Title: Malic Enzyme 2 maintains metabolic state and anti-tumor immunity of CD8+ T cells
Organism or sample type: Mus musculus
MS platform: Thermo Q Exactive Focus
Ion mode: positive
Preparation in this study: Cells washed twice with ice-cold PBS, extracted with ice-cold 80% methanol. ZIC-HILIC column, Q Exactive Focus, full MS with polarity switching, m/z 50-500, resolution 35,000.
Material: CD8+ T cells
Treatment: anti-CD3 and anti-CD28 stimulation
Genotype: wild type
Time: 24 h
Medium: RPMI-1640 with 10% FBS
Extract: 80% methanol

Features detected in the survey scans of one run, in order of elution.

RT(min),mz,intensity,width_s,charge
2.58,123.941,1.7e5,21,-
2.58,319.299,1.4e5,5,-
2.58,177.113,1.4e5,5,-
2.58,438.378,1.4e5,6,-
2.58,334.310,1.1e5,5,-
2.60,91.054,1.2e6,32,-
2.60,300.289,1.2e6,5,1
2.60,315.180,7.8e5,5,-
2.60,465.261,7.7e5,5,-
2.60,502.280,5.7e5,6,1
2.60,424.363,5.0e5,5,-
2.60,147.065,4.8e5,5,-
2.60,466.298,4.5e5,5,-
2.60,118.065,3.6e5,11,-
2.60,800.530,3.6e5,5,-
2.60,158.154,2.8e5,5,-
2.60,496.421,2.7e5,5,-
2.60,188.128,2.5e5,4,-
2.60,277.107,2.3e5,5,-
2.60,104.062,2.1e5,11,-
2.60,518.311,2.0e5,5,-
2.60,407.336,1.7e5,4,-
2.60,314.305,1.3e5,5,-
2.60,173.096,1.3e5,5,-
2.60,923.645,1.2e5,7,-
2.60,111.044,1.1e5,8,-
2.60,538.145,1.0e5,4,-
2.62,130.159,2.0e6,11,-
2.62,449.287,1.6e6,5,1
2.62,397.200,1.6e6,5,1
2.62,295.117,1.4e6,6,1
2.62,851.397,1.1e6,5,1
2.62,514.316,6.8e5,7,1
2.62,502.374,6.7e5,6,-
2.62,522.171,6.3e5,5,1
2.62,352.306,5.4e5,5,-
2.62,98.071,5.4e5,5,-
2.62,867.371,4.5e5,5,1
2.62,827.470,3.6e5,6,1
2.62,286.274,3.4e5,7,-
2.62,280.263,3.2e5,21,-
2.62,544.362,2.8e5,5,-
2.62,822.513,2.8e5,6,-
2.62,103.803,2.5e5,5,-
2.62,501.284,2.3e5,5,-
2.62,94.049,2.2e5,4,-
2.62,129.055,2.2e5,5,-
2.62,938.452,2.1e5,5,-
2.62,482.405,1.9e5,6,-
2.62,252.069,1.7e5,12,-
2.62,459.175,1.7e5,5,-
2.62,199.112,1.5e5,10,-
2.63,493.313,1.9e6,5,1
2.63,133.102,1.7e6,5,-
2.63,509.288,9.4e5,5,-
2.63,256.227,6.9e5,10,-
2.63,258.243,4.5e5,5,-
2.63,263.128,4.4e5,5,-
2.63,359.206,3.6e5,6,-
2.63,133.065,3.5e5,5,-
2.63,540.447,3.0e5,6,-
2.63,353.048,2.1e5,4,-
2.65,254.248,1.0e6,6,-
2.65,107.967,7.6e5,27,-
2.65,468.389,6.5e5,6,1
2.65,474.233,2.4e5,5,-
2.65,590.390,1.6e5,5,-
2.65,192.138,1.2e5,11,-
2.66,546.400,6.6e5,6,1
2.66,404.236,2.1e5,15,-
2.68,553.314,1.3e6,5,1
2.68,537.340,1.1e6,5,1
2.68,175.148,9.9e5,21,-
2.68,512.415,6.4e5,5,1
2.68,229.180,4.3e5,12,-
2.68,634.416,2.2e5,6,-
2.68,117.070,1.6e5,16,-
2.68,465.370,1.4e5,15,-
2.68,823.516,1.1e5,7,-
2.69,250.177,1.8e6,6,1
2.69,211.169,1.2e6,21,-
2.69,193.159,1.1e6,22,-
2.69,590.426,7.9e5,5,1
2.69,340.215,3.5e5,19,-
2.69,244.227,2.8e5,7,-
2.69,614.441,2.6e5,13,-
2.69,570.457,2.3e5,5,-
2.69,628.500,2.0e5,5,-
2.69,394.282,1.3e5,6,-
2.69,144.103,1.2e5,4,-
2.69,123.080,1.2e5,11,-
2.71,597.340,2.0e6,5,1
2.71,559.384,1.8e6,5,1
2.71,316.212,1.5e6,5,-
2.71,581.366,9.7e5,4,1
2.71,556.441,5.8e5,6,1
2.71,484.384,2.7e5,5,-
2.71,898.552,2.3e5,14,-
2.71,678.442,2.2e5,5,-
2.71,329.159,1.3e5,13,-
2.72,634.452,7.8e5,6,-
2.72,722.469,1.9e5,13,-
2.72,339.207,1.6e5,14,-
2.72,215.183,1.6e5,5,-
2.72,606.364,1.2e5,6,-
2.72,822.624,1.2e5,7,-
2.74,625.392,8.9e5,5,-
2.74,600.468,5.5e5,5,-
2.74,437.373,3.4e5,5,-
2.74,199.169,1.9e5,10,-
2.74,485.260,1.7e5,10,-
2.74,677.227,1.6e5,12,-
2.74,165.091,1.5e5,13,-
2.74,573.389,1.3e5,7,-
2.75,986.598,2.3e6,15,1
2.75,189.112,2.1e6,22,-
2.75,641.366,1.5e6,5,1
2.75,603.410,1.1e6,5,1
2.75,992.557,7.2e5,11,-
2.75,678.479,6.7e5,6,-
2.75,200.164,4.5e5,7,-
2.75,466.298,2.9e5,8,-
2.75,377.045,2.3e5,4,-
2.75,147.080,2.1e5,15,-
2.75,672.526,2.0e5,4,-
2.75,438.378,1.6e5,14,-
2.75,361.235,1.6e5,10,-
2.75,121.323,1.5e5,10,-
2.75,128.107,1.4e5,7,-
2.75,101.836,1.3e5,11,-
2.75,506.415,1.2e5,8,-
2.75,485.142,1.2e5,8,-
2.77,73.829,2.3e6,3,-
2.77,685.392,1.5e6,5,-
2.77,73.941,8.5e5,5,-
2.77,647.436,6.3e5,5,-
2.77,644.494,3.5e5,5,-
2.77,525.253,2.7e5,13,-
2.77,670.422,1.9e5,4,-
2.77,357.059,1.3e5,4,-
2.77,301.180,1.3e5,10,-
2.77,766.495,1.3e5,8,-
2.78,163.133,1.5e6,5,-
2.78,89.060,3.4e5,6,-
2.78,227.200,1.7e5,10,-
2.78,123.117,1.7e5,16,-
2.78,210.185,1.5e5,13,-
2.78,239.149,1.4e5,12,-
2.78,355.069,1.2e5,11,-
2.80,711.498,7.8e5,5,-
2.80,405.261,4.9e5,15,-
2.80,392.254,3.7e5,19,-
2.80,502.340,3.4e5,15,-
2.80,502.336,3.1e5,9,-
2.80,485.321,2.2e5,7,-
2.80,402.312,2.0e5,7,-
2.80,379.238,2.0e5,6,-
2.80,989.608,1.9e5,12,-
2.80,296.258,1.9e5,18,-
2.80,274.274,1.9e5,20,-
2.80,938.452,1.8e5,7,-
2.80,237.185,1.8e5,17,-
2.80,97.101,1.5e5,13,-
2.80,141.091,1.1e5,10,-
2.81,78.833,7.3e5,6,-
2.81,691.463,5.4e5,5,-
2.81,485.313,4.6e5,15,-
2.81,768.538,2.8e5,15,-
2.81,192.944,2.2e5,26,-
2.81,827.469,2.1e5,5,-
2.81,919.529,1.9e5,12,-
2.81,221.117,1.8e5,13,-
2.81,299.061,1.8e5,12,-
2.81,117.070,1.6e5,7,-
2.81,87.044,1.6e5,26,-
2.81,516.332,1.5e5,12,-
2.81,501.284,1.4e5,5,-
2.81,180.174,1.2e5,11,-
2.83,88.076,1.2e6,111,-
2.83,203.062,8.5e5,5,-
2.83,769.541,2.5e5,11,-
2.83,415.329,1.4e5,13,-
2.83,328.321,1.3e5,6,-
2.84,415.193,5.3e5,10,-
2.84,271.154,5.3e5,10,-
2.84,509.288,5.2e5,12,-
2.84,757.471,4.3e5,5,-
2.84,505.411,4.3e5,16,-
2.84,384.282,3.0e5,15,-
2.84,435.315,2.8e5,13,-
2.84,258.243,2.1e5,12,-
2.84,518.311,1.9e5,8,-
2.84,252.069,1.6e5,8,-
2.84,474.233,1.6e5,4,-
2.84,414.321,1.5e5,8,-
2.84,247.133,1.4e5,12,-
2.84,736.490,1.4e5,12,-
2.84,590.390,1.3e5,5,-
2.84,574.394,1.1e5,8,-
2.86,356.067,6.8e5,15,-
